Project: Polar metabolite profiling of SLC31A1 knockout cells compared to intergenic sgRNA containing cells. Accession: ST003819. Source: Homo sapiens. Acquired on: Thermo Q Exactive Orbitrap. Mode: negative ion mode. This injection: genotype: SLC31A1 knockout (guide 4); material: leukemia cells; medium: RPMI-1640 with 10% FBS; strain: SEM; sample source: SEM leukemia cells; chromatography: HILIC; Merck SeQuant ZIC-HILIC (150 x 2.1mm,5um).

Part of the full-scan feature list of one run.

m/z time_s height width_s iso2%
172.025 537 3.9e5 18 -
108.045 537 3.2e5 13 -
125.007 537 3.0e5 15 -
703.102 537 2.8e5 14 -
403.109 537 2.4e5 7 -
255.051 537 2.3e5 15 -
115.076 537 2.2e5 9 -
130.051 538 2.0e6 10 -
272.089 538 1.4e6 25 -
664.119 538 7.7e5 10 -
220.083 538 6.6e5 10 -
421.011 538 5.2e5 14 -
426.938 538 4.8e5 87 -
327.029 538 3.8e5 13 -
123.056 538 3.0e5 37 -
439.148 538 2.8e5 13 -
91.022 538 2.7e5 7 -
497.095 538 2.6e5 8 -
161.046 538 2.0e5 15 -
343.034 539 2.0e6 18 -
88.040 539 1.2e6 13 -
369.085 539 1.1e6 11 -
71.014 539 7.3e5 6 -
396.024 539 6.4e5 10 -
339.237 539 4.7e5 14 -
333.068 539 3.8e5 25 -
431.104 539 3.7e5 13 -
301.078 539 3.6e5 14 -
353.070 540 2.2e6 14 -
339.053 540 1.5e6 13 -
187.022 540 6.9e5 14 -
101.004 540 4.7e5 23 -
321.094 540 3.3e5 11 -
92.047 540 3.0e5 10 -
353.018 540 2.9e5 7 -
338.057 540 2.9e5 9 -
332.076 541 1.2e6 25 -
325.023 541 7.7e5 11 -
84.770 541 5.1e5 11 -
206.997 541 2.5e5 15 -
264.965 541 2.4e5 14 -
284.041 541 2.4e5 39 -
87.009 542 1.2e6 5 -
357.067 542 6.8e5 15 -
249.025 542 6.8e5 17 -
439.090 542 5.6e5 20 -
100.040 542 5.5e5 94 -
157.123 542 4.9e5 24 -
248.034 542 3.1e5 11 -
151.040 542 2.3e5 79 -
541.099 542 2.3e5 8 -
158.046 542 2.0e5 16 -
334.076 544 1.3e6 36 -
99.009 544 1.1e6 13 -
139.985 544 6.0e5 14 -
168.984 544 4.2e5 190 -
489.069 544 4.0e5 11 -
354.074 544 4.0e5 10 -
519.103 544 2.6e5 10 -
368.073 544 1.9e5 18 -
366.073 545 5.5e5 15 -
369.045 545 5.2e5 7 -
165.056 545 3.9e5 10 -
191.037 546 6.1e5 17 -
72.993 546 4.4e5 21 -
245.078 546 3.4e5 10 -
169.008 546 2.9e5 53 -
166.014 546 2.8e5 28 -
289.020 546 2.6e5 7 -
417.051 546 2.1e5 13 -
81.046 546 2.0e5 28 -
367.069 547 1.8e6 17 -
421.062 547 6.1e5 16 -
192.052 547 5.9e5 9 -
468.088 547 5.5e5 33 -
171.041 547 4.9e5 10 -
134.989 547 4.2e5 6 -
362.993 547 3.6e5 54 -
260.041 547 2.7e5 17 -
427.090 547 2.3e5 10 -
377.053 547 2.0e5 7 -
253.056 548 7.3e5 17 -
136.892 548 2.0e5 12 -
381.084 549 1.2e6 12 -
269.014 549 7.6e5 17 -
135.035 549 6.3e5 21 -
80.965 549 3.6e5 131 -
334.059 549 3.3e5 10 -
266.060 549 2.1e5 17 -
151.004 549 1.7e5 8 -
466.088 550 9.8e5 33 -
395.064 550 5.8e5 13 -
267.072 550 4.2e5 28 -
127.040 550 4.2e5 40 -
197.995 550 4.1e5 18 -
296.041 550 3.4e5 15 -
376.089 550 3.0e5 56 -
375.074 550 2.9e5 31 -
248.077 550 2.0e5 6 -
221.030 552 1.2e6 13 -
346.056 552 8.5e5 9 -
297.883 552 5.5e5 36 -
168.043 552 3.7e5 9 -
448.077 552 2.0e5 10 -
278.056 553 1.7e6 18 -
168.030 553 1.3e6 16 -
249.042 553 5.9e5 16 -
206.067 553 4.2e5 31 -
351.074 553 4.1e5 8 -
123.902 553 3.5e5 31 -
260.992 553 2.7e5 24 -
224.057 553 2.6e5 28 -
129.056 553 2.1e5 47 -
201.982 553 2.0e5 20 -
291.036 554 1.7e6 15 -
306.052 554 9.3e5 28 -
283.046 554 3.5e5 51 -
251.077 554 2.0e5 16 -
186.041 554 1.7e5 13 -
263.058 555 2.1e5 15 -
368.089 555 1.7e5 9 -
118.051 556 1.5e6 10 -
71.014 556 6.7e5 47 -
143.035 556 6.0e5 12 -
449.074 556 5.9e5 14 -
197.978 556 4.3e5 9 -
389.053 556 3.4e5 17 -
313.023 556 2.2e5 15 -
341.018 556 2.0e5 12 -
264.072 557 2.4e6 16 -
662.104 557 1.3e6 12 -
259.046 557 1.1e6 16 -
173.046 557 8.6e5 13 -
121.029 557 4.5e5 101 -
383.083 557 2.5e5 10 -
346.992 557 2.1e5 24 -
197.912 557 1.9e5 21 -
154.051 557 1.8e5 8 -
540.053 558 8.2e5 12 -
363.094 558 6.9e5 15 -
236.020 558 4.0e5 14 -
319.031 558 3.3e5 16 -
247.093 558 1.9e5 12 -
375.057 560 1.0e6 15 -
127.051 560 9.9e5 9 -
300.073 560 6.7e5 10 -
308.052 560 4.3e5 22 -
523.111 560 3.7e5 28 -
587.111 560 2.8e5 21 -
208.025 560 1.9e5 25 -
303.036 561 9.6e5 26 -
465.069 561 7.3e5 20 -
436.078 561 5.7e5 17 -
397.025 561 5.4e5 13 -
283.067 561 5.3e5 14 -
391.080 561 4.0e5 8 -
111.020 561 3.8e5 10 -
121.041 561 3.6e5 72 -
361.069 561 3.3e5 6 -
464.073 561 2.4e5 28 -
437.074 562 2.0e6 16 -
218.067 562 7.8e5 16 -
87.009 562 7.4e5 17 -
435.059 562 3.8e5 16 -
384.058 562 3.5e5 13 -
595.096 562 3.3e5 12 -
130.999 562 2.2e5 31 -
390.073 562 2.1e5 10 -
76.970 563 1.4e6 98 -
141.019 563 9.2e5 16 -
418.067 563 8.0e5 14 -
421.080 563 6.0e5 14 -
113.036 563 5.1e5 16 -
197.977 563 4.5e5 22 -
361.059 563 3.0e5 13 -
493.100 563 2.9e5 23 -
475.002 563 2.6e5 10 -
252.015 563 2.4e5 12 -
301.020 563 2.3e5 13 -
209.009 563 2.2e5 54 -
345.083 563 1.8e5 10 -
396.028 563 1.8e5 8 -
277.037 564 8.8e5 38 -
458.040 564 8.5e5 44 -
157.014 564 7.8e5 45 -
85.029 564 6.9e5 79 -
123.009 564 5.7e5 35 -
391.069 564 5.7e5 15 -
409.080 564 5.2e5 12 -
379.069 564 4.3e5 37 -
154.947 564 2.6e5 25 -
111.045 564 2.1e5 15 -
377.053 564 2.1e5 9 -
403.052 564 2.1e5 22 -
354.104 564 2.0e5 30 -
549.090 564 1.8e5 12 -
95.980 565 8.4e5 36 -
271.004 565 4.0e5 10 -
407.064 565 3.3e5 21 -
237.124 565 3.2e5 132 -
